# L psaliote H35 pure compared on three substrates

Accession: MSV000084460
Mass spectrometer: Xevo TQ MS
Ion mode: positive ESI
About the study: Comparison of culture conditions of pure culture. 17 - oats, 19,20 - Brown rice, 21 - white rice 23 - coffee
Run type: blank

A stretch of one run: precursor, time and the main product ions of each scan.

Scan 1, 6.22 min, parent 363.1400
(95.092, 28); (137.003, 27); (164.983, 37); (177.002, 57); (190.971, 31); (199.022, 34); (217.120, 33); (219.012, 28); (229.013, 29); (233.014, 26); (233.029, 94); (237.028, 31); (239.163, 24); (243.180, 36); (248.041, 36); (249.019, 23); (251.040, 100); (253.077, 35); (262.946, 24); (264.935, 36); (275.035, 88); (276.047, 36); (277.056, 57); (299.060, 29); (305.148, 43); (307.115, 31); (307.133, 36); (307.263, 42); (308.122, 37); (321.153, 28); (321.243, 41); (324.318, 26); (337.212, 83); (345.098, 30); (347.168, 31); (347.307, 45)

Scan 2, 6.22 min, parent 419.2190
(86.095, 16); (109.104, 26); (133.085, 21); (146.984, 11); (151.117, 19); (171.121, 18); (184.075, 100); (194.050, 12); (196.122, 22); (209.152, 12); (227.043, 13); (236.154, 13); (251.049, 65); (251.063, 36); (252.054, 17); (265.073, 17); (271.106, 14); (296.154, 21); (307.111, 86); (307.127, 20); (321.128, 13); (322.073, 15); (331.091, 11); (338.171, 12); (341.272, 38); (362.152, 20); (363.181, 12); (364.169, 18); (378.314, 11); (393.154, 10); (409.076, 12); (413.221, 31)

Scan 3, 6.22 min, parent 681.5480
(89.062, 49); (117.091, 29); (133.084, 32); (161.129, 22); (171.015, 26); (177.112, 39); (184.072, 68); (187.027, 26); (187.157, 21); (198.013, 28); (239.117, 26); (257.038, 45); (261.216, 50); (286.263, 34); (333.182, 23); (341.014, 50); (342.311, 56); (355.296, 50); (358.983, 23); (369.185, 21); (371.166, 29); (383.236, 23); (387.218, 23); (425.338, 74); (443.290, 26); (451.112, 21); (463.222, 40); (474.316, 100); (491.368, 38); (508.363, 76); (512.198, 30); (569.316, 32); (599.214, 22); (647.490, 57); (678.424, 22)

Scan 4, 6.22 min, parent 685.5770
(89.062, 27); (109.103, 24); (181.084, 26); (184.066, 22); (184.077, 32); (193.049, 31); (271.795, 27); (280.211, 27); (285.043, 21); (299.206, 43); (305.238, 23); (309.091, 29); (319.219, 43); (334.086, 27); (340.235, 43); (341.025, 91); (342.012, 58); (355.073, 23); (386.000, 30); (387.177, 50); (393.188, 27); (406.267, 22); (409.143, 31); (430.099, 36); (431.086, 47); (485.292, 27); (513.133, 32); (545.447, 100); (546.458, 81); (548.467, 28); (629.521, 23); (645.457, 21); (667.578, 32); (669.280, 42); (670.281, 30)

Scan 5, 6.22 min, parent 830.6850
(86.098, 13); (124.998, 14); (125.006, 3); (145.029, 7); (184.074, 100); (185.079, 8); (214.084, 3); (381.177, 4); (516.412, 5); (534.320, 3); (534.936, 6); (568.321, 4); (658.523, 4); (707.109, 3); (798.583, 3)

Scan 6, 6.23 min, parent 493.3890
(81.070, 13); (107.091, 8); (109.094, 9); (109.102, 11); (133.082, 8); (151.102, 9); (171.004, 24); (187.041, 7); (189.095, 8); (217.097, 10); (218.051, 8); (234.067, 8); (241.178, 8); (247.251, 8); (265.260, 10); (283.156, 13); (289.129, 11); (293.998, 10); (335.168, 22); (349.239, 9); (354.067, 7); (355.187, 9); (410.126, 16); (412.125, 10); (413.122, 8); (413.214, 9); (439.227, 11); (448.219, 8); (480.563, 10); (493.388, 100)

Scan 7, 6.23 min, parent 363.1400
(96.083, 13); (100.041, 12); (121.027, 20); (125.110, 18); (133.105, 10); (141.019, 15); (143.091, 17); (149.026, 12); (173.067, 12); (177.000, 11); (190.132, 13); (191.013, 9); (191.182, 26); (193.032, 22); (193.053, 29); (195.135, 15); (204.111, 9); (204.992, 9); (218.001, 33); (219.066, 17); (233.027, 14); (247.036, 11); (251.047, 100); (263.918, 12); (267.214, 12); (268.044, 16); (269.153, 11); (275.042, 21); (279.934, 11); (283.901, 17); (307.107, 64); (309.131, 10); (321.046, 11); (325.069, 16); (331.261, 13); (349.040, 12)

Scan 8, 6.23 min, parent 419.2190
(100.965, 100); (105.069, 27); (135.115, 17); (145.984, 44); (170.991, 13); (184.076, 52); (199.148, 14); (217.116, 15); (217.970, 14); (252.046, 21); (252.807, 12); (259.245, 15); (274.133, 20); (285.063, 16); (285.100, 16); (297.267, 15); (307.111, 57); (309.261, 17); (313.169, 13); (321.146, 15); (323.282, 18); (335.174, 14); (339.195, 31); (363.166, 42); (363.186, 28); (364.167, 14); (372.279, 13); (372.384, 15); (372.445, 17); (403.329, 15); (404.269, 13)

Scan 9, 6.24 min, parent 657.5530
(319.224, 80); (320.229, 15); (375.250, 100); (376.253, 14)

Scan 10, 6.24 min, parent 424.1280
(93.068, 38); (107.087, 59); (120.102, 38); (135.119, 31); (167.066, 26); (177.161, 54); (185.128, 23); (200.151, 27); (201.159, 33); (215.182, 29); (216.184, 22); (221.957, 100); (229.195, 32); (233.232, 31); (243.096, 80); (245.030, 23); (268.201, 27); (283.236, 27); (285.260, 40); (286.262, 45); (317.249, 64); (339.297, 24); (343.141, 23); (353.166, 50); (367.331, 22); (369.323, 24); (381.147, 20); (382.162, 25); (383.204, 81); (384.210, 27); (385.178, 64); (389.271, 45); (407.369, 42); (409.146, 22)

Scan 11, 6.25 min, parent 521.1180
(95.090, 15); (141.956, 10); (177.059, 11); (183.120, 9); (184.073, 28); (212.166, 9); (217.906, 10); (237.102, 16); (264.245, 9); (264.268, 100); (265.278, 24); (282.280, 13); (290.225, 11); (350.874, 9); (393.353, 9); (399.123, 13); (419.248, 11); (438.162, 10); (479.161, 19); (479.308, 9); (480.499, 22); (480.520, 65); (480.766, 9); (481.255, 42); (481.277, 19); (481.506, 17); (482.256, 33); (483.237, 13); (503.393, 10); (506.684, 10); (519.492, 9)

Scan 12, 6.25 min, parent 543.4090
(185.016, 5); (221.049, 8); (249.117, 10); (250.252, 10); (259.246, 5); (261.233, 7); (262.252, 63); (262.267, 18); (263.236, 7); (263.257, 13); (264.265, 8); (265.073, 9); (280.267, 8); (290.110, 10); (301.942, 6); (375.204, 5); (375.219, 9); (383.121, 17); (399.026, 5); (422.732, 8); (424.110, 5); (424.151, 19); (431.267, 100); (432.275, 23); (439.168, 7); (480.281, 5); (487.334, 49); (488.334, 22); (499.342, 5); (501.399, 19); (512.500, 7); (521.408, 8); (524.456, 5); (525.467, 10); (526.469, 7); (541.461, 5)

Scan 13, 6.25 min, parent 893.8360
(111.119, 28); (121.100, 24); (135.116, 37); (135.126, 27); (137.097, 28); (155.088, 30); (161.131, 26); (163.114, 92); (191.180, 59); (256.218, 24); (280.091, 23); (289.213, 26); (334.195, 45); (335.261, 67); (338.276, 24); (363.307, 30); (393.281, 45); (395.335, 23); (407.155, 23); (472.108, 24); (495.355, 26); (521.441, 43); (524.449, 35); (539.453, 52); (542.462, 23); (597.479, 68); (598.434, 29); (598.515, 45); (599.544, 26); (605.591, 33); (613.486, 50); (614.481, 66); (615.505, 100); (616.493, 29); (856.623, 32); (875.715, 26)

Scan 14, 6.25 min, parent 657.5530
(319.224, 100); (320.227, 20); (375.250, 95); (376.254, 26); (519.444, 13)

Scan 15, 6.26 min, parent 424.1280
(99.965, 28); (105.070, 30); (107.092, 37); (109.102, 50); (117.066, 27); (119.083, 43); (121.109, 39); (123.116, 28); (135.117, 39); (143.088, 39); (147.120, 31); (157.104, 33); (161.132, 31); (165.089, 44); (187.153, 36); (189.166, 51); (191.023, 34); (201.151, 29); (203.178, 60); (205.006, 27); (220.216, 34); (231.208, 31); (237.015, 27); (285.089, 26); (299.236, 42); (301.246, 32); (315.266, 51); (349.155, 30); (353.160, 100); (361.299, 29); (383.129, 30); (383.203, 40); (383.273, 30); (387.201, 100); (407.355, 39); (407.422, 40)

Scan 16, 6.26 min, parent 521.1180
(83.090, 10); (89.058, 6); (184.071, 6); (227.140, 11); (245.106, 9); (249.075, 5); (252.265, 9); (262.249, 5); (264.269, 100); (265.255, 12); (282.270, 5); (282.288, 7); (309.108, 5); (349.110, 6); (354.165, 8); (382.218, 7); (397.128, 10); (436.073, 5); (438.154, 5); (440.165, 7); (453.369, 5); (456.180, 6); (458.174, 7); (480.510, 17); (481.227, 16); (481.250, 18); (481.310, 9); (481.511, 8); (502.330, 5); (503.323, 5)

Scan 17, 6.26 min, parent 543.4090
(133.101, 3); (145.105, 3); (147.124, 3); (201.159, 6); (201.170, 3); (234.227, 4); (262.256, 41); (263.254, 7); (264.204, 5); (265.072, 4); (265.244, 4); (279.004, 4); (279.233, 3); (280.262, 7); (310.094, 4); (375.203, 9); (424.152, 13); (431.272, 100); (432.266, 6); (432.288, 9); (447.315, 5); (487.330, 31); (487.360, 4); (488.340, 6); (499.333, 6); (501.382, 7); (515.139, 8); (524.455, 8); (525.460, 4); (526.400, 3); (529.418, 8)

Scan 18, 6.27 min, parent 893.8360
(96.093, 23); (97.069, 23); (107.085, 22); (161.136, 19); (163.151, 22); (244.034, 38); (248.203, 24); (261.225, 100); (279.232, 29); (304.247, 38); (313.267, 48); (335.264, 31); (341.978, 27); (351.122, 29); (355.298, 22); (461.505, 26); (461.661, 30); (521.432, 27); (539.427, 19); (541.452, 22); (542.476, 22); (595.419, 54); (595.465, 34); (596.480, 24); (597.494, 39); (598.463, 77); (613.366, 24); (614.442, 22); (614.485, 45); (615.494, 39); (616.492, 28); (726.546, 22); (754.630, 21); (775.550, 23); (876.715, 32); (891.650, 45)

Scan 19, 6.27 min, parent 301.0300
(57.071, 24); (58.066, 26); (121.101, 22); (122.109, 26); (135.032, 31); (135.116, 28); (149.100, 53); (158.975, 28); (160.082, 19); (160.117, 24); (165.093, 30); (175.115, 100); (189.134, 26); (189.867, 21); (190.093, 19); (191.086, 45); (192.100, 21); (205.114, 72); (215.146, 31); (215.185, 31); (217.893, 22); (219.123, 26); (227.969, 20); (233.141, 67); (243.109, 18); (246.138, 19); (259.046, 19); (261.167, 74); (263.170, 27); (267.209, 36); (275.185, 32); (275.218, 25); (282.283, 26); (284.302, 19); (291.033, 20)

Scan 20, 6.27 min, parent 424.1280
(105.077, 100); (121.097, 42); (122.102, 82); (133.103, 59); (145.105, 50); (148.127, 73); (159.116, 57); (162.040, 55); (163.115, 50); (190.162, 47); (191.177, 38); (203.185, 49); (205.120, 43); (213.155, 43); (217.194, 52); (229.201, 70); (231.035, 39); (237.091, 44); (255.204, 68); (255.230, 61); (285.016, 40); (297.089, 55); (312.281, 67); (335.167, 41); (343.111, 54); (343.126, 63); (358.682, 46); (369.236, 59); (383.202, 61); (385.189, 91); (387.204, 80); (399.357, 53); (405.328, 37); (407.370, 37); (408.381, 46); (422.341, 66)

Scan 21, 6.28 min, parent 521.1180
(81.073, 12); (173.139, 17); (175.121, 24); (184.074, 25); (185.074, 10); (219.080, 11); (221.043, 13); (252.263, 16); (252.278, 19); (264.264, 100); (264.278, 86); (265.271, 37); (280.274, 13); (282.278, 46); (283.281, 16); (302.925, 32); (306.799, 11); (325.257, 13); (325.689, 10); (397.131, 19); (400.131, 12); (438.153, 11); (440.154, 14); (446.409, 21); (480.513, 43); (481.245, 12); (481.287, 14); (481.518, 21)

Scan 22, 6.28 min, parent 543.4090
(108.085, 20); (113.064, 7); (193.053, 8); (261.223, 7); (262.254, 100); (263.253, 33); (271.316, 12); (279.164, 16); (309.095, 12); (375.211, 10); (383.118, 7); (385.203, 7); (389.402, 8); (424.131, 7); (429.089, 10); (431.269, 95); (432.261, 18); (432.285, 14); (435.366, 6); (445.273, 7); (452.362, 10); (487.323, 26); (487.346, 17); (488.323, 8); (488.339, 22); (501.385, 22); (502.399, 9); (504.917, 6); (509.394, 8); (521.104, 27); (523.333, 8); (524.493, 13); (525.480, 14); (540.285, 6)

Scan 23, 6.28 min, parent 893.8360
(93.068, 67); (161.129, 28); (173.137, 19); (175.149, 20); (187.149, 25); (238.113, 20); (301.250, 20); (316.243, 23); (335.260, 61); (336.223, 21); (339.264, 23); (339.282, 29); (355.255, 29); (397.344, 100); (485.364, 24); (489.347, 19); (505.386, 20); (513.395, 22); (525.383, 33); (542.473, 27); (593.480, 20); (595.467, 29); (596.431, 18); (596.478, 21); (597.461, 28); (599.491, 31); (611.490, 24); (613.483, 94); (615.477, 25); (615.504, 22); (616.501, 45); (630.469, 20); (787.287, 18); (813.938, 19); (824.573, 34); (877.701, 34)

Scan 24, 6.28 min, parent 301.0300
(95.088, 36); (107.088, 15); (117.957, 26); (125.097, 15); (163.077, 12); (165.056, 15); (165.095, 47); (170.113, 17); (175.108, 13); (175.151, 14); (178.084, 11); (183.077, 14); (189.165, 11); (190.877, 16); (191.094, 33); (191.107, 22); (201.169, 17); (205.123, 17); (209.100, 14); (209.127, 12); (219.127, 100); (226.217, 18); (234.130, 12); (235.146, 23); (245.034, 14); (260.070, 30); (260.150, 23); (261.170, 88); (286.047, 18); (286.214, 14)

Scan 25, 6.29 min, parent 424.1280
(91.053, 22); (105.073, 33); (107.092, 43); (121.107, 25); (133.100, 27); (146.950, 51); (159.118, 34); (161.132, 38); (165.096, 32); (171.115, 23); (177.170, 30); (179.107, 22); (181.150, 38); (185.137, 22); (215.172, 32); (229.195, 39); (242.285, 30); (243.152, 36); (256.271, 23); (261.044, 100); (271.195, 25); (271.239, 25); (295.245, 21); (311.098, 27); (339.101, 33); (341.328, 27); (344.111, 23); (349.154, 30); (369.260, 38); (369.279, 23); (382.820, 22); (407.376, 59); (408.351, 25); (408.381, 26); (409.155, 21)

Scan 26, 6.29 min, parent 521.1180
(89.061, 11); (112.995, 10); (184.075, 22); (186.991, 7); (205.186, 38); (245.114, 9); (251.122, 15); (252.266, 10); (257.263, 6); (264.268, 100); (265.267, 12); (267.274, 7); (269.221, 7); (282.273, 9); (286.111, 7); (293.206, 11); (295.239, 7); (339.200, 10); (394.112, 12); (438.145, 14); (439.134, 9); (439.167, 10); (480.520, 43); (481.248, 27); (481.522, 14); (482.259, 10); (483.227, 7); (519.442, 8)

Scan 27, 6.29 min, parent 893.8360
(67.062, 21); (85.065, 19); (119.086, 22); (241.198, 18); (261.245, 15); (279.222, 23); (335.225, 17); (335.256, 25); (336.264, 20); (338.301, 17); (367.292, 22); (386.049, 22); (430.372, 24); (440.388, 29); (445.293, 24); (455.357, 16); (482.367, 17); (530.421, 21); (542.473, 39); (559.430, 21); (588.461, 15); (595.471, 65); (596.510, 23); (597.486, 31); (607.074, 18); (613.481, 100); (614.437, 28); (615.490, 58); (617.504, 19); (739.180, 17); (753.615, 28); (755.597, 20); (858.660, 21); (874.630, 25); (875.755, 17); (876.665, 33)

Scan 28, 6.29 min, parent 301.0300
(71.087, 43); (127.084, 34); (129.082, 31); (137.097, 32); (157.107, 28); (161.090, 85); (163.107, 28); (163.142, 28); (165.084, 100); (173.872, 25); (175.986, 29); (176.861, 73); (177.061, 25); (189.863, 73); (191.097, 28); (194.871, 34); (195.873, 63); (199.876, 37); (200.117, 28); (205.197, 37); (215.063, 29); (215.096, 43); (217.869, 96); (219.164, 27); (224.151, 28); (225.167, 40); (227.152, 62); (231.174, 26); (233.149, 39); (243.124, 42); (243.202, 25); (261.167, 28); (262.026, 37); (263.260, 25); (283.055, 28); (285.231, 63)

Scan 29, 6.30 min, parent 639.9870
(93.071, 18); (125.099, 20); (133.084, 27); (156.070, 35); (200.093, 21); (233.234, 29); (249.224, 20); (285.209, 21); (287.161, 24); (313.271, 28); (355.154, 66); (357.168, 20); (366.134, 20); (377.215, 18); (430.381, 100); (476.651, 20); (500.373, 24); (553.437, 26); (557.313, 17); (588.555, 31); (623.430, 17); (634.969, 18); (637.073, 20); (638.198, 17); (638.478, 40)

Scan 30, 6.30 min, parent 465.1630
(81.068, 76); (83.087, 52); (95.084, 51); (109.097, 44); (110.108, 29); (155.110, 41); (168.975, 29); (173.080, 54); (179.105, 44); (193.151, 31); (197.036, 100); (209.096, 60); (212.033, 33); (229.041, 43); (241.082, 44); (246.113, 57); (261.084, 61); (295.077, 40); (324.137, 55); (337.159, 45); (339.245, 42); (344.146, 33); (367.203, 38); (377.330, 42); (391.358, 31); (403.299, 37); (407.316, 33); (412.355, 41); (413.335, 41); (415.346, 38); (419.076, 51); (424.454, 31); (425.227, 52); (427.358, 32); (432.363, 69); (445.329, 66)

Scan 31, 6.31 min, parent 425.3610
(93.071, 4); (109.103, 6); (135.118, 3); (137.098, 11); (149.098, 7); (163.111, 20); (165.092, 100); (175.113, 6); (177.093, 10); (177.130, 6); (191.110, 10); (201.132, 6); (203.144, 4); (205.123, 14); (215.146, 7); (219.140, 15); (233.154, 5); (275.200, 5); (289.214, 5); (303.238, 3); (331.270, 5); (345.266, 5); (373.308, 4); (401.342, 14); (411.344, 4); (411.364, 7); (414.349, 4)

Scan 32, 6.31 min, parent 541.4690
(109.101, 8); (133.081, 7); (135.114, 8); (173.136, 6); (245.109, 10); (250.249, 14); (261.223, 34); (262.225, 6); (262.252, 48); (263.257, 13); (265.070, 8); (371.229, 7); (377.885, 9); (426.373, 6); (431.240, 10); (431.272, 100); (432.277, 21); (433.279, 14); (438.233, 9); (443.272, 55); (444.276, 67); (445.279, 8); (449.781, 6); (459.469, 6); (487.333, 79); (488.332, 23); (499.335, 13); (500.343, 15); (501.385, 15); (501.415, 11); (503.357, 8); (523.448, 10); (523.467, 9); (524.455, 6); (525.462, 9); (541.461, 50)

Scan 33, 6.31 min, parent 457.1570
(89.057, 6); (133.097, 12); (153.024, 7); (163.013, 8); (179.074, 8); (184.071, 12); (185.010, 8); (185.139, 10); (197.057, 6); (235.102, 8); (250.042, 8); (251.055, 14); (259.142, 26); (260.081, 7); (285.088, 6); (290.083, 7); (295.203, 10); (307.095, 7); (308.110, 11); (311.117, 17); (311.262, 11); (359.200, 9); (363.171, 100); (364.174, 16); (403.190, 15); (403.210, 43); (405.211, 9); (411.155, 28); (411.178, 25); (411.246, 7); (412.112, 8); (415.272, 12); (416.359, 7); (426.262, 8); (440.389, 7); (443.202, 8)

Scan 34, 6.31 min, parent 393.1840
(83.089, 47); (93.070, 46); (105.074, 77); (112.072, 39); (154.132, 38); (155.068, 35); (163.113, 79); (163.149, 76); (166.127, 35); (184.051, 44); (187.144, 40); (197.043, 35); (213.165, 45); (219.161, 38); (222.219, 36); (232.125, 62); (253.193, 50); (254.869, 44); (262.220, 32); (269.224, 40); (308.134, 36); (340.211, 43); (347.258, 100); (349.169, 43); (353.161, 44); (354.390, 52); (355.121, 37); (355.161, 35); (361.180, 51); (374.258, 39)

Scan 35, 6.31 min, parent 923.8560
(107.081, 12); (215.188, 11); (257.219, 23); (277.224, 10); (294.212, 19); (309.101, 9); (327.266, 11); (391.295, 10); (394.052, 25); (453.175, 13); (453.341, 10); (465.426, 13); (491.323, 27); (499.333, 17); (520.327, 11); (537.417, 17); (537.452, 13); (556.350, 19); (595.464, 17); (596.419, 11); (615.494, 22); (629.477, 25); (644.246, 11); (765.572, 11); (811.580, 11); (873.702, 24); (874.700, 19); (875.695, 11); (891.699, 100); (892.714, 42); (905.709, 25); (906.734, 10); (907.658, 14); (907.706, 15); (921.534, 15); (921.756, 11)

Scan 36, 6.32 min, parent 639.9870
(85.102, 23); (89.062, 86); (124.117, 22); (143.952, 27); (155.095, 20); (165.101, 25); (244.066, 23); (333.192, 22); (401.336, 23); (413.279, 29); (421.235, 41); (425.261, 22); (430.375, 100); (431.397, 66); (465.227, 40); (498.294, 20); (499.774, 23); (502.320, 83); (513.362, 20); (521.251, 27); (531.441, 20); (558.451, 35); (560.394, 20); (616.461, 21)

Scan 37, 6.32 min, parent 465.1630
(93.054, 75); (95.085, 61); (109.103, 100); (119.090, 45); (120.093, 50); (133.093, 46); (137.094, 88); (147.105, 43); (151.040, 66); (155.106, 39); (170.999, 36); (195.101, 54); (228.209, 40); (238.208, 46); (251.203, 48); (271.918, 71); (315.222, 36); (323.243, 39); (325.295, 38); (337.004, 91); (357.280, 46); (363.802, 43); (365.121, 75); (369.149, 45); (369.174, 57); (380.089, 36); (385.197, 36); (387.181, 46); (413.065, 95); (413.336, 38); (413.362, 61); (418.424, 39); (424.458, 55); (428.281, 38); (431.068, 79)

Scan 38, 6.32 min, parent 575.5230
(81.064, 6); (81.073, 14); (109.104, 16); (119.071, 6); (122.038, 11); (127.082, 8); (173.082, 13); (204.142, 10); (241.180, 6); (245.226, 8); (246.229, 7); (262.251, 100); (263.264, 27); (264.225, 8); (264.263, 14); (277.215, 6); (280.262, 27); (281.253, 6); (292.317, 6); (295.900, 7); (311.086, 9); (312.330, 6); (313.263, 7); (338.184, 12); (339.286, 8); (340.295, 8); (390.386, 6); (405.128, 6); (408.787, 10); (453.787, 11); (528.217, 14)

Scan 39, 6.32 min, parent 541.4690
(107.089, 7); (121.100, 3); (133.089, 5); (156.987, 3); (197.121, 5); (261.231, 7); (262.254, 31); (280.275, 3); (369.348, 4); (375.203, 6); (375.221, 4); (390.382, 3); (393.112, 6); (398.256, 7); (431.272, 100); (432.271, 14); (443.267, 22); (444.291, 10); (487.335, 42); (488.330, 8); (499.339, 5); (501.384, 6); (501.401, 5); (505.442, 4); (523.204, 3); (523.457, 5); (524.445, 5); (526.470, 4)

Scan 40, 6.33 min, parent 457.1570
(57.068, 13); (89.064, 21); (133.086, 10); (139.997, 11); (149.132, 10); (154.068, 10); (158.867, 10); (163.046, 8); (165.095, 8); (184.075, 17); (189.129, 13); (196.110, 9); (201.161, 41); (217.101, 12); (230.032, 18); (251.048, 8); (263.174, 8); (285.077, 10); (285.096, 67); (291.080, 11); (292.068, 100); (307.111, 67); (311.109, 43); (315.768, 11); (363.170, 76); (366.279, 8); (392.992, 8); (396.204, 8); (403.205, 91); (404.217, 13); (411.158, 35); (411.178, 10); (415.368, 8); (416.389, 25); (418.222, 8); (439.359, 11)
